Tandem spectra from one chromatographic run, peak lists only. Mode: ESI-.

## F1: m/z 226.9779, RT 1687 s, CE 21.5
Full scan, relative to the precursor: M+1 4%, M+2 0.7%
112.9841 999
68.9942 75

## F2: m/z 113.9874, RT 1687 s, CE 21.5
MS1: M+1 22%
68.9942 999
69.9975 931
113.9874 184
59.0487 58
97.9299 44

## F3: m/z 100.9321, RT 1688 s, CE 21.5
100.9320 999
61.0139 17

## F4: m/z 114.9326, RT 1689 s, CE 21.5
114.9327 999
68.9942 669
99.9243 327
70.9083 126
97.9299 107
70.9041 105
52.0760 55

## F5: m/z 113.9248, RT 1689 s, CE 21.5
68.9942 999
69.9976 955
113.9248 289
59.0486 46

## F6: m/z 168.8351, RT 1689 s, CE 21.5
125.0957 999
168.8351 748
70.9304 123
71.0486 84
70.9344 75
58.9513 55
123.0797 51
97.0639 46
97.9690 45

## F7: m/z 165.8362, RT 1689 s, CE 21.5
165.8362 999
70.8260 147
70.8217 99
97.2659 44
106.3059 43
52.4970 41
62.7798 38
65.0213 37
52.5767 36
64.5480 36
54.4314 36

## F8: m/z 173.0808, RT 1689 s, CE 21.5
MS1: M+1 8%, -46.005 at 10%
173.0808 999
111.0800 594
129.8782 199
112.9841 139
59.0123 121
128.8807 77
61.9869 69
101.0507 52

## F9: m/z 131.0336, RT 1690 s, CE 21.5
113.9247 999
87.0436 832
99.9243 452
131.0337 337
78.0247 216

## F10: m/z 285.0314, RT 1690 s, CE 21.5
252.8767 999
112.9841 247
158.8891 131

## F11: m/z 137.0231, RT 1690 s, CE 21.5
70.9802 999
93.0329 970
137.0231 727
93.0443 315

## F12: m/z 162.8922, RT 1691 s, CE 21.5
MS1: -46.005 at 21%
162.8923 999
118.9911 47
101.9228 41
119.0490 31
86.9374 25
105.0348 23

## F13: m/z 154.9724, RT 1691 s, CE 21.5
112.9841 999
60.9856 248
68.9942 172
58.9899 123

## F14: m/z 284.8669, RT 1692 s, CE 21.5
252.8769 999
112.9842 299
158.8894 127
68.9942 31

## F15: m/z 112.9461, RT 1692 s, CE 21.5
68.9942 999

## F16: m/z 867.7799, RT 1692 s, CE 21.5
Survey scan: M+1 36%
475.4151 999
867.7804 889
433.3692 83
823.7941 75
459.3864 54
256.1541 46
232.9218 40

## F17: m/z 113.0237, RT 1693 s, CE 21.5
68.9942 999

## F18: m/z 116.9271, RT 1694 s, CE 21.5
116.9270 999
99.9242 97
73.0278 15
100.9243 8

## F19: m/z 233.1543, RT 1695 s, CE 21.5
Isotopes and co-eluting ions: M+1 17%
233.1542 999
138.9986 170
112.9840 56
201.9399 54
188.9417 52
200.9387 46
137.0029 24
83.0487 23
201.8784 21
157.8842 16
62.9905 12

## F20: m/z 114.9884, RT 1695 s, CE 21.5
68.9942 999
99.9244 946
97.9297 149
114.9882 72

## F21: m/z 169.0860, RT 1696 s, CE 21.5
125.0957 999
169.0859 376
134.8640 75
71.0488 57
123.0801 53
52.9756 42

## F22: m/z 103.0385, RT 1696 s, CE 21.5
57.0330 999
61.9867 289
103.0383 219
59.0486 184

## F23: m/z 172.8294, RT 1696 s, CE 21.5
172.8296 999
111.0800 291
112.9839 140
129.8779 75
59.0122 69
78.9529 57
76.9573 42
91.0253 27
66.9586 26

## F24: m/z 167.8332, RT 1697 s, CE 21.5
167.8334 999
70.4408 334
132.8662 115
70.4450 112
79.6429 60
75.0961 59
52.1751 51

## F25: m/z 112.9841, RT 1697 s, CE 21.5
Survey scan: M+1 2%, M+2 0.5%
68.9942 999
112.9841 105

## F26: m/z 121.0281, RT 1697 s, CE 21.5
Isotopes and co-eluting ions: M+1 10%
121.0281 999
69.2823 527
97.2684 40
52.1958 29
101.9973 28
50.5848 26
82.2013 25
78.4099 24
109.8860 24
77.7751 24

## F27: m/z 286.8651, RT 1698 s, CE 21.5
254.8751 999
112.9842 209
160.8882 70
286.8672 44
217.0059 35
158.8396 30

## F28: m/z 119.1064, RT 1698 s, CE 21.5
61.9867 999
100.9246 581
78.9463 359
93.8726 347

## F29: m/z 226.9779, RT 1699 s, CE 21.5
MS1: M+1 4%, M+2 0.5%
112.9841 999
68.9942 77

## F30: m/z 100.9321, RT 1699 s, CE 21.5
100.9321 999
70.9033 79
56.0089 17
84.0250 16

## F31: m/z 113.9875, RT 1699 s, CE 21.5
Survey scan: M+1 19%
68.9942 999
69.9975 761
113.9876 147
59.0487 55
97.9294 38
57.0331 31

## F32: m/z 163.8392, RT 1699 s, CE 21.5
163.8390 999
161.1574 44

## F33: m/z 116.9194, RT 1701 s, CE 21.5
99.9243 999
73.0279 171
100.9243 108

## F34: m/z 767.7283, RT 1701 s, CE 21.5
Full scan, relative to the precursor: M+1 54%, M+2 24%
767.7285 999
723.7366 39
71.0121 27
108.9444 6
455.7437 6
600.0965 6
426.9612 6

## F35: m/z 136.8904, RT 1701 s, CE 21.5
136.8904 999
93.0329 119
70.8855 106
93.0443 81
70.8897 59

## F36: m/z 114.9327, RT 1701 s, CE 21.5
114.9326 999
68.9942 844
99.9242 289
97.9300 125
55.9585 51

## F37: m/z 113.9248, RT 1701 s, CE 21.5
68.9942 999
69.9976 944
113.9249 291
59.0487 42
97.9302 38
57.0329 32

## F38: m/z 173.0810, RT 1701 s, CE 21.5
173.0809 999
111.0801 617
129.8780 218
112.9845 115
59.0123 81
155.8852 72
99.0186 54

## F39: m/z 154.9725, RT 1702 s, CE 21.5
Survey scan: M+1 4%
112.9842 999
60.9856 246
68.9942 181
58.9899 115

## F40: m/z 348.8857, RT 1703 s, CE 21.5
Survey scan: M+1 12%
212.9103 999
71.0447 189
157.7674 40
276.3680 37
56.7884 35
59.4052 33
55.7719 33

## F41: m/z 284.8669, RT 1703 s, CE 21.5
252.8768 999
112.9841 302
158.8895 89
284.8663 39

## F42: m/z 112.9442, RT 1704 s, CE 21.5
68.9942 999

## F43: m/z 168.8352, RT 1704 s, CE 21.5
125.0958 999
168.8352 891
71.0487 125
97.0643 70
125.0595 64
148.0824 43

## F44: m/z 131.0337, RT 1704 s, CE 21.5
87.0437 999
113.9247 753
99.9244 542
85.0644 351
131.0338 348
65.8884 255

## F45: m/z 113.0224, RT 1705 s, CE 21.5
68.9942 999

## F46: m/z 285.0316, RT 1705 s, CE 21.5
252.8769 999
112.9842 254
158.8893 70

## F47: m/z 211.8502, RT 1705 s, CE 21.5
179.8584 999
118.9227 450
180.8582 438
211.8484 197
167.1058 39
176.8805 34

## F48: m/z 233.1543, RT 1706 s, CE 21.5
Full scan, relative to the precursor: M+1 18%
233.1543 999
138.9986 182
201.9398 66
112.9841 49
188.9417 48
200.9386 41
159.8919 24
157.8834 20
164.9267 19

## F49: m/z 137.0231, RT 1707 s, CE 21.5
137.0231 999
93.0332 895
93.0444 407
87.8923 186

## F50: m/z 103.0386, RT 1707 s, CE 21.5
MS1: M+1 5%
57.0330 999
59.0486 264
103.0385 255
61.9866 196

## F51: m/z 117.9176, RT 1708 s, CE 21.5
99.9242 999
100.9243 196
58.9009 39
74.0687 37
68.9522 32

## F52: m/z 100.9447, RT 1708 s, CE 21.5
100.9321 999
100.9445 529
100.9245 434
99.9243 296

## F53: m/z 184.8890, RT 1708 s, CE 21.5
156.8936 999
140.8987 587
141.0913 402
184.8890 222
115.9193 98

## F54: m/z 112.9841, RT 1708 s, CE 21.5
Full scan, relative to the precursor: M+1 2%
68.9942 999
112.9841 94

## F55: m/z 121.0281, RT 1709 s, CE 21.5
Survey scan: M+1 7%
121.0281 999
70.3826 129
70.3869 46
104.8585 22
71.6516 21
77.2456 20
84.6539 19
115.8244 18

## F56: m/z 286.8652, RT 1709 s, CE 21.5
254.8751 999
112.9842 155
160.8876 83
286.8661 48
233.8822 32

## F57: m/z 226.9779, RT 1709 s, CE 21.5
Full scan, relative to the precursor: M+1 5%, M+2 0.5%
112.9841 999
68.9942 66

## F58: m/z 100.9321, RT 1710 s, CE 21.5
100.9319 999
70.9062 72
70.9020 33
65.9805 17

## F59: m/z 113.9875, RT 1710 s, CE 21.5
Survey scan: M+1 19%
68.9942 999
69.9975 954
70.0655 287
113.9874 189
97.9294 61
59.0487 35

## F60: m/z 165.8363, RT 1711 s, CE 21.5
165.8362 999
105.8479 10
80.9152 8

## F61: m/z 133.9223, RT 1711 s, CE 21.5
116.9194 999
70.6283 390
133.9220 355
70.6325 307
50.6699 107
53.6246 96

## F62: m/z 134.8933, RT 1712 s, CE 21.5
134.8933 999
70.5919 11

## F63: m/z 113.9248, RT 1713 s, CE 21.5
68.9942 999
69.9975 890
113.9248 520
97.9298 70
57.0329 33

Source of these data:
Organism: Solanum lycopersicum
MS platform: Thermo Q Exactive Plus Orbitrap
Extract: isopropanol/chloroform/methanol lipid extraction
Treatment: hypoxia (48 h waterlogging)
Material: roots
Strain: Moneymaker
Method: C30 reversed phase, negative mode
This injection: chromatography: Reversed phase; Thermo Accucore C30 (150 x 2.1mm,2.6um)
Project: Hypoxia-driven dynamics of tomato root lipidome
